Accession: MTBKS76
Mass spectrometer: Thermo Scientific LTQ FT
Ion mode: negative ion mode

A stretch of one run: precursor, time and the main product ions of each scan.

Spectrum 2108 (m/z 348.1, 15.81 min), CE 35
207.0: 96.2
208.1: 4.4
290.9: 22.7
304.0: 100.0
305.1: 7.8
313.1: 4.0

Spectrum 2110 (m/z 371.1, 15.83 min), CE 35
149.1: 8.9
163.0: 7.3
209.0: 100.0
210.1: 12.0
286.9: 2.0
325.0: 17.9
326.2: 2.1

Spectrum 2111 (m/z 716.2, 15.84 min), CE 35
433.1: 100.0
434.1: 19.1
594.8: 78.7
595.9: 18.8
670.8: 4.4

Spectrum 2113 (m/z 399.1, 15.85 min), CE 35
280.1: 3.4
323.0: 2.4
339.1: 9.8
357.0: 100.0
358.1: 13.8

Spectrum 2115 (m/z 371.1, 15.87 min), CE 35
149.0: 8.6
163.0: 6.7
209.0: 100.0
210.1: 9.8
324.9: 14.3
326.0: 2.3

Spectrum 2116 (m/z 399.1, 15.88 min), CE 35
280.0: 3.6
323.1: 2.6
339.1: 7.5
357.1: 100.0
358.2: 11.2

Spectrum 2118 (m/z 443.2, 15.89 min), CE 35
143.0: 14.0
161.0: 18.1
163.0: 10.7
219.0: 35.2
220.9: 63.4
222.0: 9.8
281.0: 12.2
299.1: 39.2
347.7: 10.0
373.9: 12.5
375.0: 45.3
375.9: 16.5
395.1: 10.3
396.0: 28.6
397.0: 100.0
398.1: 21.5
398.9: 18.8
400.1: 19.4
405.1: 14.6
423.0: 12.9
423.8: 10.4
425.1: 21.6

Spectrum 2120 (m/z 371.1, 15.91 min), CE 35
148.9: 8.9
163.0: 5.6
209.0: 100.0
210.1: 10.7
324.9: 14.6

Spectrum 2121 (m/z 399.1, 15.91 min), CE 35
280.1: 3.2
323.1: 2.8
339.1: 8.1
357.0: 100.0
358.1: 13.5

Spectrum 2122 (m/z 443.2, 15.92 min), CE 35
143.0: 19.8
160.9: 16.4
163.0: 17.0
189.2: 17.0
219.0: 49.4
220.2: 17.1
221.0: 97.1
222.9: 30.7
236.9: 33.8
281.1: 23.5
299.1: 100.0
352.9: 16.9
374.3: 15.6
375.1: 83.2
395.2: 55.4
396.3: 65.9
397.1: 91.9
398.0: 18.0
399.0: 21.7
399.9: 20.0
423.0: 32.8
425.6: 18.6

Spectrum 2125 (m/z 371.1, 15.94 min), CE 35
149.0: 8.9
163.0: 8.6
209.0: 100.0
210.0: 10.4
286.9: 2.4
324.9: 19.6
325.9: 2.5

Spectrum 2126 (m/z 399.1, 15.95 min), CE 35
280.0: 3.8
323.1: 2.9
339.0: 9.1
357.1: 100.0
358.2: 15.0

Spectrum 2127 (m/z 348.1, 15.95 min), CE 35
207.0: 100.0
208.1: 4.0
278.9: 3.6
290.9: 26.3
303.2: 3.4
304.0: 99.4
305.0: 5.5

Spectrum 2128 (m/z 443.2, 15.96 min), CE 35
143.0: 14.9
161.1: 18.1
189.1: 10.9
219.0: 64.5
220.8: 100.0
221.9: 17.5
222.9: 18.2
237.1: 13.4
281.2: 32.5
289.0: 12.7
298.9: 79.5
300.1: 18.5
352.7: 12.3
374.3: 22.2
375.1: 48.6
383.9: 10.8
394.9: 26.1
396.1: 48.2
397.1: 78.6
398.1: 22.3
400.0: 16.1
425.2: 14.9

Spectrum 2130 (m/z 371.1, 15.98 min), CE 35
149.0: 7.2
163.0: 19.1
209.0: 100.0
210.1: 11.1
286.9: 3.7
324.9: 35.4
325.9: 5.4

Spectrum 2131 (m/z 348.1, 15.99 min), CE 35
207.0: 93.2
208.0: 3.7
278.9: 3.2
290.9: 22.6
302.9: 3.0
304.0: 100.0
305.1: 5.6

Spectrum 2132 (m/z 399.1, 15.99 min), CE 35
218.8: 3.3
280.0: 3.6
323.2: 3.0
339.1: 7.4
357.0: 100.0
358.0: 13.1

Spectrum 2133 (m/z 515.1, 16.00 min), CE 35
160.9: 3.3
179.0: 5.7
191.0: 22.7
218.9: 2.7
221.0: 6.9
323.0: 100.0
324.1: 16.7
341.0: 31.9
342.2: 4.9
353.0: 23.2
354.0: 2.1
395.2: 2.2
468.1: 3.0
468.9: 3.2

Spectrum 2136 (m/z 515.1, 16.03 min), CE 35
161.0: 3.9
179.0: 9.4
191.0: 21.7
218.8: 2.8
220.8: 6.6
323.0: 100.0
324.1: 15.9
341.0: 36.5
342.1: 7.7
353.0: 26.2
354.0: 4.5
395.2: 2.3
467.9: 3.0
468.9: 4.0

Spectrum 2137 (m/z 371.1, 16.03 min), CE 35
149.0: 8.2
163.0: 42.7
164.1: 4.3
209.0: 100.0
210.1: 11.5
287.0: 10.4
323.8: 2.8
325.0: 83.6
325.9: 14.3

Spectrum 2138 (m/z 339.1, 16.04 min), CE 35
131.1: 55.9
132.1: 2.1
271.0: 3.8
281.0: 13.8
282.9: 3.6
292.4: 13.4
293.0: 100.0
293.9: 4.3

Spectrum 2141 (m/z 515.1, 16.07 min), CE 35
161.1: 2.2
163.0: 3.0
179.0: 8.4
191.0: 26.4
218.9: 2.2
221.0: 6.5
323.0: 100.0
324.1: 14.3
335.0: 2.2
341.0: 36.0
342.1: 6.0
352.9: 28.7
353.9: 4.1
395.1: 2.6
467.6: 2.6
469.0: 4.4
470.1: 2.2

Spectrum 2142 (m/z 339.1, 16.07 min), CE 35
131.0: 50.0
271.1: 2.3
280.9: 10.7
282.9: 2.9
292.8: 100.0
294.0: 7.1
295.2: 2.3

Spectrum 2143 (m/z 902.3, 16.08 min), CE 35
306.0: 72.9
307.0: 3.5
433.1: 4.1
595.0: 7.5
741.1: 100.0
764.1: 3.6
772.9: 8.0
774.0: 3.9
808.8: 2.3
832.6: 3.0
833.4: 3.2
834.3: 2.4
835.1: 2.4
854.4: 6.3
855.5: 2.8

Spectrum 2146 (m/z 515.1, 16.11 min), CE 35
160.9: 3.5
162.8: 2.4
179.0: 5.7
191.0: 21.4
192.1: 2.4
221.0: 5.8
323.0: 100.0
324.1: 14.6
341.0: 29.8
342.1: 3.7
353.0: 24.5
354.0: 3.0
467.2: 2.6
469.0: 4.7

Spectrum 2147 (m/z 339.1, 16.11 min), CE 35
131.1: 48.7
270.1: 3.9
271.0: 3.1
280.9: 17.6
282.9: 5.5
292.8: 100.0
293.9: 6.5
294.9: 2.6
295.9: 2.7

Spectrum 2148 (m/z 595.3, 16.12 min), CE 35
284.9: 2.1
306.2: 2.1
375.0: 2.4
387.0: 2.0
433.1: 3.1
475.1: 3.0
515.1: 2.9
525.9: 2.6
526.9: 4.6
527.8: 2.3
547.0: 3.9
547.8: 6.5
549.0: 100.0
550.0: 12.5
551.0: 3.4
576.9: 2.3

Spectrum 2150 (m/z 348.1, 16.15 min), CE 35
207.0: 100.0
208.1: 4.5
279.0: 2.7
290.8: 28.9
302.8: 2.9
304.0: 98.2
305.1: 5.5

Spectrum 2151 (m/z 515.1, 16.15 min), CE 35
161.1: 4.1
179.0: 7.9
191.0: 20.8
221.0: 3.0
323.0: 100.0
324.2: 13.4
341.0: 39.3
342.1: 6.2
353.0: 26.2
354.0: 2.9
395.1: 2.4
468.9: 6.8

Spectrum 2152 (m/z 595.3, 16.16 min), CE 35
373.0: 2.0
433.1: 6.1
475.0: 6.7
515.1: 2.6
526.8: 6.9
527.8: 3.6
534.9: 2.7
536.0: 2.9
546.9: 6.5
547.9: 7.3
549.0: 100.0
549.9: 12.2
551.0: 6.3
573.4: 2.2

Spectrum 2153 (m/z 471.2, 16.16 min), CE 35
322.9: 11.6
424.8: 100.0
425.9: 6.2

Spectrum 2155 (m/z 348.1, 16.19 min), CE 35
206.9: 90.7
208.0: 6.3
278.9: 3.5
290.9: 27.6
302.9: 3.2
304.0: 100.0
305.1: 6.2

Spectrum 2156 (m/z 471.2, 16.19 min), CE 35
323.0: 10.6
424.8: 100.0
425.9: 4.3

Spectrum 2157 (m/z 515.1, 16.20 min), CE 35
179.0: 9.1
191.0: 31.3
221.0: 2.0
306.0: 2.5
323.0: 100.0
324.0: 15.2
341.1: 47.8
342.1: 5.6
353.0: 27.3
353.9: 3.1
395.1: 2.4
424.9: 2.2
445.8: 3.1
447.1: 2.8
456.7: 2.0
467.8: 3.6
468.9: 10.8
470.0: 3.0

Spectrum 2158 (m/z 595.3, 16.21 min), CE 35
208.0: 2.4
373.2: 4.8
375.1: 2.1
387.1: 2.4
433.1: 9.5
451.9: 2.6
453.0: 3.4
475.1: 16.5
505.1: 6.1
515.1: 2.5
525.9: 4.0
526.9: 5.2
528.1: 2.0
534.9: 2.3
537.0: 2.1
547.0: 12.3
548.0: 8.6
549.0: 100.0
550.0: 10.8
550.9: 2.2
573.3: 2.2
574.6: 3.6

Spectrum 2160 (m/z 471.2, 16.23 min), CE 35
323.0: 9.5
424.8: 100.0

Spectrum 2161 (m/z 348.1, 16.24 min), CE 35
207.1: 100.0
208.0: 3.3
278.9: 2.4
290.9: 25.0
303.2: 3.6
304.0: 93.6
305.1: 6.1

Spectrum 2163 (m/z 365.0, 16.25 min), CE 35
108.0: 2.1
108.9: 2.3
152.9: 64.6
154.0: 4.2
211.1: 63.3
212.1: 3.7
285.1: 2.3
319.0: 5.0
320.0: 3.7
320.9: 100.0
321.9: 12.4
329.1: 3.0
346.9: 12.4

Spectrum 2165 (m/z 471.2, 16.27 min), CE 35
323.0: 9.5
424.8: 100.0
425.9: 3.8

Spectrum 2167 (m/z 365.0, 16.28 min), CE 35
108.9: 2.9
152.9: 63.9
154.1: 5.2
211.0: 61.7
212.0: 3.4
285.1: 2.9
319.0: 5.0
319.9: 2.8
320.9: 100.0
321.9: 13.6
327.1: 2.3
347.0: 12.7

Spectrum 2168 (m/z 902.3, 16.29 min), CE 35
271.9: 2.4
287.0: 2.4
287.8: 3.2
306.0: 100.0
307.0: 6.9
415.4: 2.3
433.2: 4.6
475.2: 3.0
595.1: 10.2
741.1: 98.5
773.0: 5.4
812.9: 2.3
819.1: 2.4
832.6: 3.8
833.3: 2.5
834.4: 4.9
853.8: 6.7
854.8: 5.2
855.9: 7.0
879.4: 2.0
883.9: 12.8
891.5: 2.2

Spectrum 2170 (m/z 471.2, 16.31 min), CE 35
323.0: 10.4
424.8: 100.0
425.9: 7.1

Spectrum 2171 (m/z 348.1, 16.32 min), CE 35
206.9: 98.0
207.9: 3.8
211.0: 4.0
278.9: 2.7
290.8: 25.7
295.1: 2.4
304.0: 100.0
305.1: 4.6

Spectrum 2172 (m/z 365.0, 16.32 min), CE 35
109.0: 3.7
152.9: 67.3
154.0: 4.3
210.9: 70.5
211.9: 5.5
285.0: 2.6
319.0: 3.7
319.9: 2.3
321.0: 100.0
322.0: 13.4
327.0: 2.2
347.0: 19.7

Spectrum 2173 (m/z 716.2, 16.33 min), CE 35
271.1: 2.3
289.0: 2.3
387.0: 2.5
433.1: 55.0
434.2: 9.9
457.2: 3.2
595.0: 100.0
596.1: 26.7
668.7: 3.1
669.8: 2.3
671.1: 5.1
672.1: 2.0

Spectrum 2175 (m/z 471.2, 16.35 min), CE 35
323.0: 11.0
424.9: 100.0
425.9: 2.4

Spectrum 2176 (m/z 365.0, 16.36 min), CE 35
108.1: 2.4
109.0: 3.6
152.9: 63.9
154.0: 5.0
210.9: 72.5
212.0: 4.8
285.0: 6.6
305.2: 2.5
319.0: 6.5
320.3: 4.6
321.0: 100.0
322.1: 14.4
329.1: 2.7
346.9: 23.6
348.0: 4.7

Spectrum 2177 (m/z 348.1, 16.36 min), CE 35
207.0: 85.4
208.1: 5.3
210.9: 2.8
290.9: 21.2
304.0: 100.0
305.0: 7.9

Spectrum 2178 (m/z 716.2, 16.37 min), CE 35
271.1: 2.8
433.1: 54.5
434.2: 13.1
457.0: 2.5
595.0: 100.0
596.0: 27.4
668.7: 2.8
670.9: 8.7

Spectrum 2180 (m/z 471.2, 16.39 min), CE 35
323.0: 10.4
424.8: 100.0
425.9: 4.8

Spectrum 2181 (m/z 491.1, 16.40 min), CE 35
251.1: 64.6
252.0: 7.9
281.0: 51.1
282.1: 5.4
311.0: 16.7
312.1: 2.3
353.0: 11.5
354.1: 3.2
370.9: 100.0
372.0: 11.4
383.0: 11.8
401.0: 7.3
402.1: 2.0
444.9: 7.5
455.2: 3.0
472.9: 16.0
474.0: 3.6

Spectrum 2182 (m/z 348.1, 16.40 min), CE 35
207.0: 99.1
208.1: 3.6
211.0: 2.2
267.1: 2.8
278.9: 3.2
290.9: 22.4
304.0: 100.0
305.1: 5.9

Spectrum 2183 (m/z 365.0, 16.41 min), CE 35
109.0: 2.1
153.0: 59.0
154.0: 3.2
207.0: 3.0
210.9: 84.7
212.0: 4.9
285.0: 9.4
305.1: 3.4
318.9: 11.4
320.1: 5.5
321.0: 100.0
322.1: 12.8
327.0: 2.9
329.1: 2.1
347.0: 58.1
348.1: 9.5

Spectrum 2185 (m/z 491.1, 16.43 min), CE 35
209.1: 2.3
251.0: 64.8
252.0: 7.0
281.0: 43.4
282.0: 5.1
311.0: 13.8
353.0: 12.6
354.1: 3.2
370.9: 100.0
372.0: 15.7
383.1: 9.7
400.9: 10.7
444.8: 8.8
473.0: 14.6
474.1: 3.4

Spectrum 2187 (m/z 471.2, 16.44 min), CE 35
322.9: 13.7
387.0: 2.3
402.8: 3.9
424.3: 13.7
424.9: 100.0
425.9: 11.2

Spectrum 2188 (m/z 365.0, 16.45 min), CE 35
153.0: 46.2
153.9: 4.4
157.0: 4.7
207.0: 3.3
211.0: 97.5
212.0: 6.5
285.1: 14.6
286.1: 5.4
305.2: 4.0
306.1: 2.0
319.0: 10.4
320.9: 100.0
322.0: 14.2
327.9: 3.7
329.1: 5.8
346.9: 87.0
348.0: 14.2

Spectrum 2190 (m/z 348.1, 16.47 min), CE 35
207.0: 92.6
208.0: 4.0
211.1: 2.2
278.9: 3.3
290.9: 23.6
304.0: 100.0
305.1: 4.8

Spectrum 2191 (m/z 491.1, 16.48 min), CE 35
209.1: 3.5
251.0: 62.0
252.1: 7.2
281.0: 42.0
282.0: 6.8
311.0: 18.0
312.0: 2.5
353.0: 12.5
354.2: 4.0
370.9: 100.0
372.1: 14.1
383.0: 8.6
384.0: 2.2
401.0: 11.2
421.8: 2.3
422.8: 5.2
443.9: 3.1
444.9: 15.4
446.0: 2.8
454.9: 2.2
473.0: 20.7
474.0: 4.4

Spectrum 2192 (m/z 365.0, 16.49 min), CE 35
153.0: 29.4
157.0: 3.9
207.0: 2.5
211.1: 88.2
211.9: 3.9
285.0: 16.8
286.1: 2.5
305.0: 2.5
318.9: 16.1
319.8: 4.0
320.9: 71.4
322.0: 11.2
323.0: 2.4
327.2: 2.0
329.2: 3.8
347.0: 100.0
348.0: 11.7

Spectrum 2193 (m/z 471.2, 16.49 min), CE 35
309.0: 2.3
323.0: 12.0
387.1: 3.7
403.0: 2.5
424.9: 100.0
425.9: 13.9
